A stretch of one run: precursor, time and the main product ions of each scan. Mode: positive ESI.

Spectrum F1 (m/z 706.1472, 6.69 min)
strong (>30%): 365.137
medium (5-30%): 215.146 281.248 366.145 703.000 706.146
weak (<5%): 117.087 175.132 237.218 262.705 309.215 322.718 329.169 366.216 397.381 422.397 431.018 525.384 532.013 550.955 664.440 703.435

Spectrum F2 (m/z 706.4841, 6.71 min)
strong (>30%): 365.138 706.478
medium (5-30%): 175.133 193.773 281.249 337.100 366.140
weak (<5%): 108.081 137.105 157.121 166.134 243.112 282.259 284.264 505.325 554.371 563.367 583.879 645.467 649.443 684.669 703.976

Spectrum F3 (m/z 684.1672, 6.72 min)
strong (>30%): 108.082 117.088 137.104 166.129 175.130 233.171 337.106 365.138 366.139 367.141
medium (5-30%): 87.040 115.072 117.057 117.863 157.113 291.221 338.107 339.106 349.257 425.311 681.485 681.570

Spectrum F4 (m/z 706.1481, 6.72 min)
strong (>30%): 365.134 366.139 706.148
medium (5-30%): 177.109 215.142 281.242 367.145 626.520 702.498 702.995 703.400 704.513
weak (<5%): 155.075 204.091 223.130 283.264 337.097 338.341 349.917 643.140 661.977 702.705

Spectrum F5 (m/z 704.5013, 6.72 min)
strong (>30%): 365.135
medium (5-30%): 117.081 233.170 281.246 286.860 290.151 366.140 701.458 702.492
weak (<5%): 99.084 108.084 144.036 175.130 262.133 335.162 342.223 348.035 384.932 463.063 463.371 679.452 702.952

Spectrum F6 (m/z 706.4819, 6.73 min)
strong (>30%): 365.135 706.485
medium (5-30%): 337.104 366.140
weak (<5%): 87.042 117.087 137.110 139.112 193.772 203.101 204.149 248.164 313.701 367.133 437.281 495.824 506.341 564.371 603.889 702.997 704.380 704.831

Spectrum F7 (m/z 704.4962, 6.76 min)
strong (>30%): 365.135 702.489
medium (5-30%): 175.091 233.178 283.255 323.122 337.106 366.142 389.255 496.832 660.983 674.422 701.109 702.992
weak (<5%): 123.081 166.131 203.092 277.217 321.282 349.259 359.172 444.255

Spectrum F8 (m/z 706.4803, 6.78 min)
strong (>30%): 365.137 706.481
medium (5-30%): 117.088 204.997 305.865 366.142 467.812 702.991 703.491 703.997
weak (<5%): 108.083 137.104 175.089 204.095 204.150 243.098 281.247 306.214 409.084 435.747 682.470 704.730

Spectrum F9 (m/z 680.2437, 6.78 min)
strong (>30%): 337.104 365.136
medium (5-30%): 117.087 338.109 366.140
weak (<5%): 137.103 166.124 175.130 281.246 367.145

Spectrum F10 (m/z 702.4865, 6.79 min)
strong (>30%): 247.830 267.175 273.188 283.270 365.139 409.268 438.283 467.308 702.487
medium (5-30%): 99.077 115.074 117.087 233.172 244.155 337.097 351.223 409.772 438.783 524.351 554.380 580.362 583.882

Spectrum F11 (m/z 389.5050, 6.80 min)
strong (>30%): 296.329
medium (5-30%): 91.046 109.099 115.955 139.033 151.092 162.991 183.030 183.098 216.112 265.252 275.893 296.287 297.329 297.953 344.003 344.092 372.733 379.072 387.216

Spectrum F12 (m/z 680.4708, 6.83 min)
strong (>30%): 337.103 365.136
medium (5-30%): 338.106 366.142
weak (<5%): 108.082 117.087 157.120 175.131 367.139 680.472

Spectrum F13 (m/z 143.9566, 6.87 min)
strong (>30%): 121.962
medium (5-30%): 115.960 131.960
weak (<5%): 103.952 114.949 116.950 117.977 123.969 133.957 134.981 135.966

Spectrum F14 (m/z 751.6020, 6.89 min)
strong (>30%): 108.080 117.088 137.103 157.124 159.144 163.140 173.114 175.133 177.010 233.169 252.048 273.200 317.891 322.213 375.879 398.777 583.398 588.767 679.460 724.823 729.764 749.605

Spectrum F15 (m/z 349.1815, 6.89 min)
strong (>30%): 349.185
medium (5-30%): 235.169 249.124 265.182 347.170
weak (<5%): 112.042 139.142 169.086 184.131 189.131 211.110 221.225 244.131 251.158 283.890 287.148 306.186 308.929 309.201 328.168 347.244 347.324

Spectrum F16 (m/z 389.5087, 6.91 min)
strong (>30%): 296.332
medium (5-30%): 85.097 91.051 132.092 149.019 151.090 155.013 174.988 178.072 186.977 243.051 243.190 264.059 291.037 297.338 312.905 346.986 347.990 367.955 378.007 386.982 387.272

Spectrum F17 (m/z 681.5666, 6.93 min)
strong (>30%): 337.105 365.136
medium (5-30%): 117.087 137.105 166.125 175.129 233.173 338.107 366.140 681.565
weak (<5%): 87.041 99.076 108.085 115.073 118.091 195.150 204.152 367.145 367.269

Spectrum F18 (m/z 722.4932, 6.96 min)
strong (>30%): 607.390 663.457 664.454
medium (5-30%): 117.088 141.956 175.130 290.826 306.206 383.141 439.207 466.300 495.265 551.325 552.348 603.913 608.385 663.377 665.477 685.433 719.007 719.510 720.491

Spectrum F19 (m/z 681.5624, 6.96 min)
strong (>30%): 337.104 365.137
medium (5-30%): 117.088 175.132 338.107 366.140 569.321 681.558
weak (<5%): 87.040 99.075 137.104 195.148 233.171 291.223 339.118 367.145 513.256 514.277 625.379 663.444

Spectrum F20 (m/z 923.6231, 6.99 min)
strong (>30%): 923.632
medium (5-30%): 117.082 137.107 141.060 151.979 157.101 167.110 255.229 276.153 283.261 312.018 328.063 371.099 401.259 413.042 442.200 505.070 525.343 538.847 891.631 921.157 922.012

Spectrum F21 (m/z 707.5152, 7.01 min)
strong (>30%): 365.138
medium (5-30%): 175.129 233.172 291.212 366.141 705.470 705.784 707.521
weak (<5%): 115.074 137.109 157.123 164.092 167.103 266.253 269.244 293.303 309.215 328.211 328.326 368.937 397.179 651.302

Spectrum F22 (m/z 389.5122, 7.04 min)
strong (>30%): 296.331 297.341
medium (5-30%): 87.042 91.048 116.063 122.105 174.989 232.020 265.137 307.194 307.970 329.057 329.078 334.303 346.096 347.030 349.187 357.989 358.810 365.988 378.991 387.715

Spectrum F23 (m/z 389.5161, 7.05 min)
strong (>30%): 296.332
medium (5-30%): 85.018 87.040 91.050 97.093 121.098 133.973 181.083 207.011 210.998 258.003 293.003 297.333 298.004 306.967 325.940 334.136 345.058 356.820 368.004 378.008 387.198

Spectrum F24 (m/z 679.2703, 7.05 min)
strong (>30%): 337.105 365.136 366.137
medium (5-30%): 338.108
weak (<5%): 269.253 676.111

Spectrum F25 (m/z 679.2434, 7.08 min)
strong (>30%): 337.104 365.137
medium (5-30%): 338.109 366.140
weak (<5%): 367.147 636.000 676.806

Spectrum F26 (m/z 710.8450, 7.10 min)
strong (>30%): 365.139 366.138 707.581
medium (5-30%): 115.071 117.087 137.052 157.120 166.128 177.126 204.154 244.150 270.251 291.216 295.153 318.885 322.210 367.141 397.192 456.314 536.679 708.575 709.004

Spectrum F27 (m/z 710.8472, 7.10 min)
strong (>30%): 365.137 366.140
medium (5-30%): 87.038 101.091 108.082 117.088 137.101 166.130 175.129 279.194 291.220 349.264 367.142 707.526 707.580 708.572 709.013
weak (<5%): 157.114 195.147 215.144 707.138 708.628

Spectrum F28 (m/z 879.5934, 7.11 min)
strong (>30%): 217.107 879.597
medium (5-30%): 175.125 209.034 255.236 270.017 283.266 311.060 334.178 337.112 351.244 396.227 538.262 552.499 608.458 629.519 690.349 728.078 773.406 792.990 877.130 877.613

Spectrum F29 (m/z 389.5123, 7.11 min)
strong (>30%): 149.021 296.334
medium (5-30%): 80.942 95.081 115.966 134.949 137.049 141.044 151.097 177.036 189.013 195.101 243.088 275.058 297.052 297.332 329.100 336.007 345.979 353.987 369.967 387.285

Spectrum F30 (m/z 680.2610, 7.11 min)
strong (>30%): 337.105 365.137
medium (5-30%): 338.109 366.141
weak (<5%): 339.106

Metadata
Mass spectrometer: maXis
Study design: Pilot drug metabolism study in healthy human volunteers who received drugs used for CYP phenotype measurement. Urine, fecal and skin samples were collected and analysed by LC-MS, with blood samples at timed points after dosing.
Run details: run type: blank
Dataset: DrugMetabolism
